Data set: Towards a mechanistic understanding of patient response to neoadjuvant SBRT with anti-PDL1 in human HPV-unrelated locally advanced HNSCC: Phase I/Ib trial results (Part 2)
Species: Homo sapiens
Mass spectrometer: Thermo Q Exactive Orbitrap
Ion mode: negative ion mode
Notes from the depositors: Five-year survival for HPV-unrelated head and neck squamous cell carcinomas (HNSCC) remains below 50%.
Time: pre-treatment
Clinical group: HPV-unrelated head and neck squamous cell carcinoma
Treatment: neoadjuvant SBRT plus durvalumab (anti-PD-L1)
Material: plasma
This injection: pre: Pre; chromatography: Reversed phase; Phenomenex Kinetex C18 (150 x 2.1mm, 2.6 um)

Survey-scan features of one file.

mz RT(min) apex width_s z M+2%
163.025 4.34 5.1e3 6 - -
121.014 4.34 5.3e3 14 - -
129.988 4.35 6.3e3 3 - -
154.086 4.35 5.0e3 11 - -
83.995 4.36 6.3e3 5 - -
115.002 4.37 1.0e4 7 - -
92.963 4.37 7.1e3 32 - -
75.027 4.37 6.8e3 3 - -
149.054 4.37 6.8e3 26 - -
146.965 4.37 6.2e3 14 - -
99.055 4.37 5.8e3 4 - -
106.003 4.37 4.7e3 12 - -
133.998 4.37 4.4e3 5 - -
151.025 4.38 7.5e3 6 - -
137.023 4.38 7.0e3 4 - -
142.995 4.38 6.2e3 20 - -
163.966 4.38 6.2e3 3 - -
128.009 4.38 5.4e3 9 - -
214.939 4.38 5.0e3 2 - -
256.865 4.38 5.1e3 5 - -
402.994 4.39 5.6e3 3 - -
209.067 4.39 5.5e3 13 - -
119.043 4.39 5.0e3 9 - -
93.020 4.39 4.7e3 7 - -
216.013 4.39 3.8e3 3 - -
131.045 4.41 9.3e3 4 - -
76.011 4.41 6.0e3 7 - -
79.016 4.42 6.3e3 9 - -
122.966 4.42 3.9e3 5 - -
148.014 4.43 5.5e3 8 - -
153.054 4.43 4.5e3 7 - -
102.026 4.43 3.9e3 5 - -
152.885 4.44 8.1e3 16 - -
148.039 4.44 5.6e3 7 - -
180.972 4.44 4.7e3 4 - -
189.041 4.44 4.4e3 3 - -
123.007 4.45 5.7e3 3 - -
142.974 4.45 5.3e3 6 - -
184.915 4.45 5.2e3 7 - -
158.071 4.45 4.7e3 4 - -
